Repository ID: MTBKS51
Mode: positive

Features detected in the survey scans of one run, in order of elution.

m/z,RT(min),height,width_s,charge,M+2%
747.551,15.24,4.1e1,6,-,-
110.017,15.24,3.5e1,44,-,-
468.434,15.25,1.4e2,5,-,-
451.391,15.25,7.5e1,4,-,-
503.419,15.25,7.1e1,4,-,-
502.418,15.25,5.8e1,8,-,-
436.374,15.25,5.2e1,3,-,-
510.383,15.25,4.1e1,5,-,-
112.517,15.25,1.2e2,42,-,-
454.432,15.25,8.4e1,5,-,-
433.345,15.25,7.7e1,6,-,-
702.529,15.25,7.6e1,7,1,-
498.504,15.25,7.3e1,4,-,-
453.410,15.25,7.0e1,5,-,-
622.610,15.25,6.1e1,6,-,-
553.542,15.25,5.6e1,5,-,-
336.295,15.25,3.4e1,3,-,-
526.429,15.26,1.2e2,10,-,-
521.471,15.26,1.1e2,6,-,-
564.536,15.26,1.0e2,21,-,-
423.348,15.26,9.8e1,5,-,-
419.333,15.26,8.0e1,17,-,-
615.499,15.26,7.9e1,5,-,-
602.544,15.26,7.8e1,5,-,-
467.426,15.26,7.8e1,10,-,-
408.355,15.26,6.7e1,7,-,-
448.367,15.26,4.8e1,4,-,-
637.622,15.26,4.2e1,3,-,-
673.527,15.26,3.3e1,8,-,-
466.418,15.27,1.3e2,11,-,-
186.979,15.27,1.3e2,27,-,-
504.441,15.27,1.1e2,4,-,-
478.431,15.27,1.0e2,34,-,-
533.474,15.27,8.4e1,9,-,-
577.523,15.27,6.2e1,4,-,-
511.496,15.27,5.8e1,5,-,-
366.319,15.27,5.6e1,8,-,-
640.577,15.27,4.9e1,5,-,-
256.910,15.27,4.8e1,9,-,-
471.354,15.27,4.6e1,3,-,-
426.402,15.27,4.2e1,4,-,-
668.605,15.27,3.9e1,5,-,-
172.984,15.27,3.2e1,16,-,-
182.961,15.28,1.3e2,36,-,-
144.982,15.28,9.3e1,23,-,-
284.907,15.28,8.6e1,10,-,-
115.965,15.28,8.5e1,46,-,-
449.377,15.28,7.5e1,18,-,-
503.428,15.28,7.1e1,19,-,-
525.506,15.28,5.7e1,3,-,-
142.992,15.28,5.7e1,9,-,-
101.507,15.28,5.1e1,47,-,-
607.598,15.28,4.8e1,3,-,-
658.624,15.28,3.7e1,6,-,-
273.161,15.28,3.4e1,6,-,-
113.015,15.29,1.1e2,42,-,-
284.909,15.29,9.5e1,20,-,-
465.404,15.29,9.3e1,23,-,-
383.217,15.29,6.3e1,5,-,-
472.474,15.29,4.2e1,8,-,-
663.460,15.29,3.8e1,4,-,-
103.955,15.29,3.4e1,8,-,-
529.440,15.30,9.8e1,5,-,-
410.343,15.30,8.7e1,11,-,-
433.338,15.30,8.2e1,4,-,-
598.496,15.30,7.0e1,6,-,-
437.371,15.30,6.8e1,7,-,-
565.532,15.30,6.0e1,4,-,-
540.549,15.30,6.0e1,4,-,-
616.570,15.30,5.6e1,3,-,-
377.307,15.30,4.5e1,6,-,-
635.627,15.30,4.0e1,5,-,-
499.510,15.30,3.8e1,4,-,-
114.015,15.30,3.5e1,45,-,-
593.572,15.31,5.8e1,3,-,-
644.604,15.31,5.2e1,3,-,-
395.333,15.31,3.8e1,12,-,-
414.400,15.31,3.4e1,10,-,-
513.519,15.31,3.4e1,4,-,-
658.509,15.31,1.2e2,25,-,-
223.986,15.31,8.1e1,6,-,-
443.328,15.31,7.3e1,8,-,-
515.423,15.31,6.8e1,9,-,-
664.652,15.31,5.2e1,4,-,-
363.274,15.31,5.1e1,4,-,-
617.464,15.31,4.6e1,7,-,-
353.283,15.31,3.5e1,5,-,-
577.539,15.32,7.9e1,5,-,-
716.546,15.32,7.1e1,8,-,-
407.331,15.32,6.1e1,10,-,-
111.278,15.32,5.0e1,19,-,-
542.438,15.33,9.9e1,8,-,-
530.457,15.33,9.8e1,9,-,-
558.488,15.33,8.6e1,20,-,-
433.346,15.33,7.9e1,4,-,-
672.526,15.33,7.4e1,7,-,-
396.329,15.33,7.1e1,5,-,-
422.362,15.33,6.6e1,8,-,-
555.449,15.33,5.9e1,5,-,-
609.609,15.33,4.7e1,3,-,-
256.264,15.33,4.4e1,4,-,-
566.553,15.34,1.1e2,23,-,-
509.469,15.34,1.1e2,9,-,-
419.331,15.34,8.8e1,11,-,-
469.437,15.34,7.7e1,4,-,-
502.426,15.34,5.8e1,5,-,-
790.581,15.34,5.6e1,17,-,-
591.564,15.34,4.8e1,4,-,-
486.386,15.34,4.3e1,3,-,-
512.510,15.35,1.1e2,4,-,-
466.425,15.35,1.1e2,3,-,-
620.598,15.35,9.0e1,15,-,-
473.371,15.35,7.4e1,7,-,-
557.454,15.35,7.3e1,4,-,-
456.444,15.35,6.8e1,11,-,-
145.955,15.35,6.6e1,26,-,-
573.505,15.35,6.3e1,4,-,-
633.602,15.35,5.0e1,5,-,-
686.534,15.35,4.6e1,7,-,-
460.364,15.35,4.3e1,3,-,-
156.992,15.35,4.2e1,11,-,-
412.368,15.35,3.9e1,7,-,-
372.097,15.35,3.9e1,7,-,-
688.664,15.35,3.5e1,4,-,-
699.560,15.35,3.5e1,5,-,-
102.085,15.35,3.4e1,5,-,-
188.975,15.35,3.3e1,2,-,-
270.279,15.35,3.2e1,6,-,-
140.995,15.36,1.3e2,54,-,-
243.882,15.36,1.2e2,31,1,-
580.557,15.36,1.1e2,4,-,-
495.460,15.36,1.0e2,13,-,-
594.583,15.36,1.0e2,13,-,-
565.532,15.36,8.0e1,5,-,-
101.009,15.36,4.9e1,39,-,-
180.956,15.36,4.6e1,8,-,-
444.342,15.36,3.2e1,6,-,-
538.520,15.36,1.5e2,17,-,-
144.981,15.36,1.1e2,9,-,-
584.483,15.36,9.9e1,15,-,-
547.490,15.36,9.5e1,6,-,-
100.011,15.36,9.0e1,42,-,-
543.454,15.36,8.9e1,3,-,-
602.550,15.36,8.9e1,10,-,-
557.466,15.36,8.0e1,4,-,-
561.496,15.36,7.7e1,4,-,-
501.396,15.36,7.4e1,7,-,-
551.522,15.36,7.3e1,4,-,-
379.300,15.36,7.0e1,22,-,-
555.566,15.36,4.1e1,6,-,-
361.253,15.36,3.8e1,5,-,-
523.843,15.36,3.3e1,4,-,-
614.499,15.37,1.5e2,6,1,-
532.474,15.37,1.5e2,45,-,-
371.099,15.37,9.6e1,6,-,-
470.466,15.37,8.6e1,6,-,-
599.503,15.37,6.9e1,4,-,-
453.779,15.37,6.7e1,24,-,-
514.425,15.37,5.8e1,12,-,-
554.179,15.37,4.9e1,8,-,-
420.335,15.37,4.4e1,9,-,-
568.192,15.37,4.1e1,5,-,-
485.486,15.37,3.8e1,7,-,-
373.092,15.37,3.7e1,4,-,-
652.551,15.37,3.6e1,4,-,-
414.398,15.37,3.5e1,4,-,-
564.542,15.38,1.3e2,6,-,-
537.503,15.38,9.6e1,16,-,-
554.551,15.38,8.7e1,10,-,-
568.569,15.38,8.6e1,9,-,-
223.986,15.38,8.5e1,42,-,-
582.588,15.38,8.2e1,4,-,-
544.476,15.38,7.9e1,10,-,-
575.513,15.38,7.0e1,4,-,-
439.390,15.38,6.4e1,7,-,-
650.650,15.38,6.3e1,8,-,-
616.471,15.38,5.9e1,6,-,-
357.255,15.38,5.8e1,3,-,-
480.444,15.39,1.4e2,20,-,-
523.492,15.39,1.2e2,7,-,-
546.487,15.39,1.1e2,7,-,-
421.344,15.39,9.6e1,28,-,-
526.519,15.39,8.9e1,4,-,-
554.558,15.39,8.5e1,17,-,-
628.522,15.39,8.5e1,4,-,-
610.608,15.39,7.5e1,6,-,-
408.352,15.39,6.3e1,6,-,-
165.989,15.39,6.1e1,33,-,-
591.552,15.39,6.0e1,7,-,-
474.392,15.39,5.4e1,5,-,-
499.497,15.39,4.6e1,6,-,-
500.518,15.39,4.4e1,3,-,-
393.318,15.39,4.2e1,11,-,-
339.265,15.39,4.1e1,8,-,-
481.435,15.40,9.7e1,11,-,-
588.531,15.40,9.2e1,14,-,-
525.507,15.40,8.2e1,4,-,-
491.430,15.40,8.0e1,4,-,-
411.355,15.40,6.1e1,7,-,-
494.800,15.40,6.0e1,6,-,-
656.579,15.40,5.7e1,3,-,-
286.904,15.40,5.4e1,7,-,-
541.555,15.40,4.4e1,8,-,-
572.472,15.41,1.5e2,5,-,-
658.505,15.41,1.2e2,8,-,-
574.529,15.41,9.1e1,4,-,-
422.359,15.41,8.5e1,26,-,-
579.549,15.41,8.2e1,4,-,-
481.445,15.41,7.9e1,5,-,-
491.417,15.41,7.8e1,5,-,-
596.597,15.41,7.2e1,5,-,-
554.442,15.41,6.6e1,9,-,-
630.587,15.41,6.0e1,5,-,-
662.645,15.41,5.9e1,16,-,-
647.610,15.41,5.2e1,6,-,-
583.481,15.41,4.6e1,4,-,-
611.504,15.41,4.6e1,4,-,-
513.524,15.41,4.4e1,3,-,-
490.422,15.42,9.3e1,6,-,-
540.442,15.42,8.3e1,6,-,-
453.403,15.42,8.0e1,12,-,-
565.545,15.42,6.9e1,7,-,-
541.441,15.42,6.4e1,9,-,-
426.392,15.42,5.1e1,13,-,-
354.288,15.42,4.7e1,6,-,-
703.524,15.42,4.6e1,4,-,-
619.429,15.42,3.8e1,4,-,-
580.569,15.42,1.2e2,7,-,-
542.449,15.42,1.0e2,3,-,-
618.586,15.42,9.1e1,19,-,-
746.559,15.42,7.3e1,5,-,-
616.565,15.42,7.3e1,4,-,-
624.636,15.42,6.6e1,5,-,-
514.417,15.42,6.3e1,5,-,-
716.530,15.42,5.6e1,7,-,-
525.406,15.42,4.7e1,4,-,-
291.252,15.42,4.1e1,27,-,-
447.356,15.43,1.0e2,13,-,-
504.441,15.43,1.0e2,10,-,-
465.408,15.43,9.5e1,6,-,-
436.370,15.43,8.0e1,22,-,-
499.390,15.43,6.8e1,6,-,-
513.404,15.43,6.6e1,9,-,-
427.387,15.43,4.8e1,4,-,-
499.508,15.43,4.2e1,4,-,-
611.610,15.43,3.9e1,4,-,-
256.911,15.43,3.6e1,5,-,-
690.675,15.43,3.5e1,7,-,-
533.467,15.44,1.1e2,10,-,-
604.567,15.44,9.8e1,17,-,-
527.420,15.44,7.9e1,9,-,-
605.558,15.44,6.7e1,5,-,-
282.278,15.44,5.6e1,5,-,-
500.397,15.44,5.2e1,4,-,-
647.623,15.44,4.7e1,12,-,-
415.304,15.44,4.3e1,3,-,-
217.104,15.44,3.2e1,11,-,-
357.252,15.45,6.3e1,4,-,-
581.566,15.45,6.2e1,4,-,-
470.461,15.46,8.5e1,8,-,-
479.417,15.46,8.4e1,5,-,-
636.634,15.46,7.7e1,5,-,-
425.367,15.46,7.0e1,8,-,-
474.386,15.46,6.6e1,7,-,-
575.522,15.46,6.6e1,6,-,-
488.407,15.46,6.2e1,8,-,-
142.990,15.46,6.1e1,23,-,-
394.339,15.46,4.9e1,21,-,-
564.534,15.47,1.4e2,8,-,-
552.539,15.47,1.3e2,16,-,-
579.537,15.47,8.0e1,5,-,-
380.324,15.47,5.7e1,10,-,-
472.472,15.47,3.8e1,5,-,-
714.571,15.47,3.7e1,4,-,-
270.276,15.47,3.5e1,7,-,-
367.308,15.47,3.4e1,6,-,-
586.497,15.47,1.4e2,5,-,-
535.491,15.47,1.1e2,7,-,-
465.400,15.47,1.1e2,6,-,-
505.441,15.47,9.8e1,18,-,-
551.524,15.47,9.3e1,5,-,-
476.408,15.47,9.1e1,21,-,-
599.494,15.47,8.1e1,5,-,-
655.572,15.47,4.8e1,6,-,-
420.343,15.47,4.6e1,11,-,-
652.662,15.47,4.3e1,11,-,-
341.273,15.47,3.6e1,3,-,-
468.440,15.48,1.5e2,6,-,-
535.478,15.48,1.2e2,4,-,-
572.429,15.48,9.0e1,5,-,-
502.412,15.48,7.3e1,5,-,-
442.426,15.48,6.7e1,16,-,-
431.327,15.48,5.6e1,17,-,-
282.275,15.48,5.1e1,17,-,-
665.663,15.48,3.5e1,8,-,-
493.442,15.49,1.1e2,33,-,-
490.417,15.49,9.3e1,3,-,-
582.571,15.49,8.6e1,5,-,-
439.381,15.49,7.7e1,9,-,-
467.425,15.49,7.3e1,5,-,-
554.450,15.49,7.3e1,7,-,-
391.284,15.49,6.8e1,10,-,-
605.571,15.49,6.4e1,8,-,-
619.592,15.49,6.2e1,8,-,-
644.599,15.49,6.1e1,9,-,-
494.799,15.49,5.9e1,5,-,-
453.784,15.49,5.6e1,9,-,-
102.084,15.49,5.1e1,3,-,-
676.653,15.49,4.7e1,4,-,-
567.564,15.50,7.2e1,14,-,-
428.404,15.50,5.1e1,5,-,-
338.336,15.50,3.9e1,19,-,-
174.960,15.50,3.3e1,3,-,-
461.370,15.51,9.4e1,7,-,-
622.617,15.51,8.7e1,11,-,-
603.546,15.51,7.0e1,4,-,-
334.306,15.51,5.0e1,10,-,-
485.481,15.51,4.0e1,6,-,-
704.544,15.51,3.5e1,4,-,-
551.515,15.52,1.1e2,3,-,-
410.346,15.52,1.1e2,14,-,-
620.591,15.52,1.0e2,7,-,-
515.422,15.52,8.7e1,11,-,-
396.332,15.52,8.1e1,10,-,-
489.333,15.52,6.4e1,6,-,-
649.628,15.52,6.1e1,4,-,-
645.608,15.52,4.3e1,4,-,-
539.415,15.52,3.8e1,7,-,-
492.442,15.53,1.2e2,45,-,-
452.399,15.53,1.2e2,44,-,-
473.364,15.53,1.0e2,9,-,-
641.533,15.53,5.9e1,2,-,-
513.512,15.53,5.4e1,5,-,-
674.650,15.53,5.1e1,4,-,-
402.297,15.53,3.6e1,6,-,-
699.604,15.53,3.5e1,6,-,-
556.452,15.53,1.2e2,16,-,-
466.418,15.53,1.2e2,10,-,-
509.471,15.53,1.2e2,13,-,-
527.430,15.53,9.7e1,4,-,-
557.456,15.53,7.4e1,4,-,-
380.325,15.53,6.6e1,6,-,-
555.552,15.53,5.7e1,3,-,-
354.287,15.53,4.1e1,6,-,-
576.537,15.54,1.5e2,22,-,-
421.347,15.54,1.1e2,4,-,-
409.348,15.54,8.7e1,31,-,-
271.272,15.54,8.2e1,8,-,-
366.313,15.54,7.4e1,18,-,-
450.394,15.54,7.3e1,13,-,-
474.377,15.54,6.7e1,12,-,-
460.366,15.54,6.6e1,11,-,-
621.602,15.54,5.3e1,6,-,-
151.951,15.54,4.2e1,13,-,-
688.663,15.54,4.2e1,4,-,-
597.620,15.54,3.2e1,3,-,-
507.458,15.55,1.1e2,42,-,-
501.400,15.55,8.5e1,16,-,-
483.453,15.55,8.4e1,7,-,-
513.408,15.55,8.2e1,9,-,-
648.637,15.55,7.8e1,11,-,-
434.359,15.55,5.2e1,10,-,-
575.410,15.55,5.0e1,11,-,-
472.368,15.55,4.3e1,6,-,-
523.489,15.56,1.4e2,15,-,-
542.438,15.56,1.2e2,9,-,-
495.457,15.56,1.2e2,16,-,-
424.362,15.56,1.1e2,24,-,-
602.560,15.56,8.7e1,5,-,-
610.608,15.56,8.2e1,5,-,-
670.587,15.56,7.6e1,7,-,-
379.298,15.56,6.7e1,7,-,-
469.452,15.56,5.8e1,8,-,-
541.551,15.56,5.3e1,8,-,-
527.533,15.56,5.2e1,6,-,-
747.560,15.56,4.8e1,3,-,-
715.508,15.56,4.5e1,5,-,-
730.552,15.56,4.5e1,4,-,-
470.354,15.56,4.5e1,6,-,-
583.599,15.56,4.1e1,13,-,-
500.514,15.56,3.8e1,11,-,-
590.551,15.57,1.3e2,8,-,-
561.504,15.57,1.1e2,10,-,-
557.466,15.57,8.9e1,4,-,-
540.438,15.57,7.4e1,5,-,-
624.633,15.57,6.9e1,5,-,-
633.603,15.57,6.4e1,14,-,-
341.277,15.57,4.5e1,8,-,-
678.248,15.57,3.6e1,13,-,-
447.356,15.58,1.2e2,7,-,-
584.496,15.58,1.1e2,8,-,-
410.351,15.58,1.0e2,3,-,-
481.438,15.58,9.0e1,9,-,-
464.408,15.58,8.9e1,21,-,-
411.351,15.58,8.8e1,13,-,-
616.471,15.58,7.0e1,5,-,-
607.585,15.58,7.0e1,22,-,-
514.433,15.58,5.6e1,4,-,-
630.471,15.58,3.7e1,6,-,-
355.281,15.58,3.4e1,6,-,-
